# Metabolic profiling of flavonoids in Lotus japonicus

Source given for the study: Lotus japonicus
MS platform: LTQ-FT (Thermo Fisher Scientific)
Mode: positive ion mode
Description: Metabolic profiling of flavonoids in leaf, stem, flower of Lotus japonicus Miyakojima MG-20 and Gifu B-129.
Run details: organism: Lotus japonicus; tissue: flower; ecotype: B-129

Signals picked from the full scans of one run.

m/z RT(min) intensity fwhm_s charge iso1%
473.0693 32.90 4.3e4 15 - -
627.1559 32.94 1.2e5 15 1 30
655.1873 33.02 4.6e4 12 1 39
603.1324 33.06 4.3e4 26 1 25
581.1505 33.10 7.6e5 21 1 29
1197.2913 33.10 1.3e5 18 1 68
581.1391 33.10 9.5e4 21 1 27
290.5755 33.10 5.4e4 19 2 31
595.1660 33.13 3.4e6 18 1 29
297.5833 33.13 2.9e5 18 2 25
297.5808 33.13 1.4e5 18 2 51
680.2490 33.13 5.2e4 16 1 34
816.9854 33.13 5.0e4 18 - -
266.2326 33.13 4.6e4 18 1 17
904.2113 33.13 4.5e4 18 2 111
814.9884 33.13 4.2e4 18 1 41
298.0827 33.13 4.0e4 18 2 24
433.1130 33.13 3.8e4 11 - -
1211.3068 33.17 3.0e5 18 1 59
911.2193 33.17 5.5e4 14 2 67
697.1617 33.17 5.1e4 18 1 29
614.1397 33.17 4.1e4 18 2 62
617.1481 33.25 2.1e5 26 1 26
249.2061 33.25 6.2e4 180 - -
644.2601 33.25 5.7e4 16 - -
266.2327 33.45 4.9e4 44 - -
627.1560 33.53 9.6e4 14 1 33
756.3224 33.57 9.0e4 33 1 31
466.0985 33.57 6.9e4 9 1 12
249.2060 33.61 5.2e4 9 - -
1180.2201 33.61 4.9e4 16 2 140
1073.3770 33.61 4.3e4 21 1 69
991.1119 33.61 4.1e4 16 - -
465.1029 33.64 3.1e6 16 1 22
232.5516 33.64 3.0e5 16 2 15
487.0850 33.64 1.9e5 21 1 22
232.5501 33.64 1.3e5 18 2 35
716.1244 33.64 1.1e5 16 2 69
466.0997 33.64 9.4e4 11 1 42
951.1503 33.64 5.7e4 16 1 49
951.1808 33.68 5.1e5 16 1 55
983.1180 33.68 8.0e4 16 1 53
948.1721 33.72 1.6e5 16 2 85
249.2059 33.72 5.1e4 9 - -
475.5912 33.72 4.6e4 16 2 52
484.0764 33.72 4.0e4 16 2 43
271.1881 33.80 6.3e4 51 - -
1081.2439 33.83 1.8e5 9 1 59
846.1882 33.83 3.8e4 11 2 117
814.9883 33.87 6.1e4 41 1 34
380.0324 33.87 4.3e4 105 - -
595.1659 33.91 6.5e6 23 1 28
297.5832 33.91 6.3e5 20 2 22
297.5808 33.91 2.7e5 23 2 51
376.0383 33.91 1.5e5 127 - -
757.2191 33.91 9.1e4 13 1 43
433.1132 33.91 8.5e4 20 1 25
298.0828 33.91 7.1e4 23 2 23
641.1717 33.95 4.0e5 18 1 30
596.1575 33.95 2.1e5 13 - -
595.1461 33.95 1.5e5 23 - -
249.2061 33.95 5.8e4 39 - -
663.1537 33.95 5.1e4 18 1 34
1189.3251 33.95 4.6e4 16 - -
1211.3070 34.02 4.4e5 27 1 68
911.2192 34.02 1.1e5 39 2 94
1208.2984 34.02 5.9e4 20 2 120
605.6547 34.06 4.2e4 27 2 67
617.1481 34.10 2.1e5 32 1 32
614.1397 34.10 5.1e4 25 2 59
770.3381 34.10 4.0e4 29 1 36
266.2327 34.17 5.0e4 64 - -
271.1880 34.25 6.4e4 25 - -
625.1768 34.29 1.7e5 18 1 39
634.6532 34.32 5.0e4 18 2 61
741.2242 34.36 2.4e5 14 1 34
1189.3253 34.36 1.4e5 18 1 61
449.1081 34.40 2.0e5 18 1 21
235.1805 34.51 4.0e4 19 - -
481.0980 34.55 2.7e5 17 1 21
1097.2386 34.55 5.1e4 14 1 47
271.1880 34.59 6.7e4 53 - -
435.0924 34.72 5.2e4 17 - -
565.1555 34.75 1.2e6 17 1 30
1151.2855 34.75 1.6e5 14 1 58
587.1375 34.75 9.6e4 19 1 27
282.5780 34.75 9.1e4 17 2 28
282.5761 34.75 4.4e4 17 2 59
933.2665 34.75 4.0e4 17 1 37
633.1431 34.95 1.2e5 20 1 34
611.1611 34.99 4.1e5 17 1 30
669.2443 35.12 7.3e4 14 1 27
249.2061 35.12 6.1e4 51 - -
763.2065 35.16 5.7e4 15 1 40
741.2246 35.20 2.0e5 15 1 37
811.4187 35.20 7.8e4 161 1 12
297.0970 35.27 1.0e5 20 - -
765.2248 35.33 6.6e4 19 - -
800.2618 35.33 6.4e4 15 1 29
350.1448 35.39 7.9e4 19 1 11
599.1974 35.52 7.6e5 17 1 28
621.1794 35.52 1.3e5 15 1 32
581.1869 35.52 5.9e4 15 - -
299.5990 35.52 5.8e4 17 2 29
538.2286 35.60 1.4e5 15 1 27
1141.3745 35.60 4.8e4 10 1 43
503.1915 35.64 2.5e5 15 1 31
681.1666 35.64 2.0e5 15 1 30
543.1840 35.64 5.9e4 15 1 29
249.2060 35.64 5.7e4 26 - -
703.1486 35.68 4.0e4 17 - -
271.1880 35.72 7.1e4 25 - -
374.1448 35.77 5.3e4 18 1 15
266.2326 35.87 5.1e4 47 - -
249.2060 35.94 6.5e4 17 - -
827.2614 36.00 1.0e5 19 1 35
271.1880 36.00 6.3e4 47 - -
857.2721 36.12 5.4e4 22 1 32
249.2061 36.31 5.9e4 32 - -
1124.6423 36.37 1.2e5 280 - -
609.2685 36.37 4.0e4 206 - -
327.1077 36.43 5.9e4 17 1 23
1011.2019 36.60 2.8e5 11 - -
517.0956 36.60 1.8e5 11 1 25
247.5565 36.60 1.1e5 13 2 18
496.1087 36.63 4.0e4 15 - -
380.0324 36.67 4.5e4 95 - -
887.7281 36.67 4.3e4 27 2 54
1179.3176 36.71 2.5e5 27 1 54
376.0383 36.71 1.6e5 188 - -
1176.3088 36.71 4.3e4 16 2 109
235.1805 36.71 4.3e4 25 - -
725.2293 36.75 5.4e5 18 1 33
433.1132 36.75 3.9e5 20 1 24
580.1644 36.75 2.3e5 22 - -
579.1525 36.75 1.6e5 22 1 29
871.2873 36.75 1.3e5 11 1 35
290.0853 36.75 8.3e4 22 2 22
601.1532 36.75 7.8e4 34 1 32
1017.3454 36.75 4.4e4 11 - -
362.6152 36.75 3.9e4 16 2 25
579.1710 36.78 7.2e6 22 1 28
289.5858 36.78 7.5e5 20 2 21
289.5834 36.78 3.4e5 20 2 46
433.1070 36.78 5.3e4 20 1 29
725.2118 36.78 5.0e4 18 1 39
887.2265 36.78 3.9e4 27 1 60
495.1136 36.90 1.5e6 23 1 23
641.1718 36.90 1.3e5 18 1 34
247.5570 36.90 1.2e5 20 2 19
814.9885 36.90 3.9e4 34 1 30
495.1055 36.93 2.0e5 20 - -
816.9857 36.93 4.8e4 32 1 34
1095.2597 36.97 1.4e5 23 1 56
1011.2021 37.05 1.0e5 23 1 54
271.1881 37.05 6.9e4 70 - -
845.1981 37.05 5.1e4 23 2 81
249.2061 37.08 5.5e4 42 - -
449.1784 37.16 4.2e4 17 - -
266.2327 37.34 5.2e4 65 - -
756.2714 37.40 1.6e5 12 1 34
761.2267 37.40 6.0e4 10 - -
249.2059 37.40 5.3e4 12 - -
721.2343 37.46 2.8e5 14 1 35
1225.3223 37.46 4.5e4 8 - -
814.9883 37.49 6.2e4 44 - -
816.9854 37.49 5.1e4 44 - -
1073.3762 37.49 4.0e4 21 - -
983.1179 37.53 6.8e4 43 - -
249.2060 37.53 6.3e4 16 - -
951.1503 37.53 5.7e4 46 1 41
1181.2236 37.53 4.8e4 40 - -
951.1808 37.57 5.4e5 46 1 48
948.1723 37.57 1.5e5 40 2 72
716.1243 37.57 1.1e5 21 2 72
667.2978 37.57 6.4e4 16 - -
475.5912 37.57 5.1e4 46 2 44
233.0549 37.57 4.8e4 20 - -
991.1121 37.57 4.0e4 43 1 57
235.1805 37.61 4.8e4 13 - -
487.0850 37.64 2.2e5 49 1 24
233.0531 37.64 6.9e4 19 - -
235.1805 37.72 5.1e4 9 1 17
378.0354 37.76 1.8e5 1379 - -
465.1136 37.76 5.5e4 38 - -
376.0383 37.79 1.9e5 51 - -
465.1029 37.83 5.8e6 36 1 20
232.5516 37.83 6.6e5 31 1 1
232.5500 37.83 3.1e5 31 2 28
466.0999 37.83 1.6e5 38 1 49
380.0324 37.83 5.7e4 62 - -
627.1560 37.83 5.1e4 27 1 28
863.2585 37.87 4.6e4 22 - -
266.2327 37.87 4.5e4 29 - -
841.2766 37.90 2.8e5 25 1 39
235.1805 37.90 4.2e4 63 - -
1180.2207 37.94 5.2e4 40 2 118
667.2979 37.98 4.4e4 16 - -
484.0766 38.06 3.9e4 23 2 45
619.2025 38.09 4.0e4 16 - -
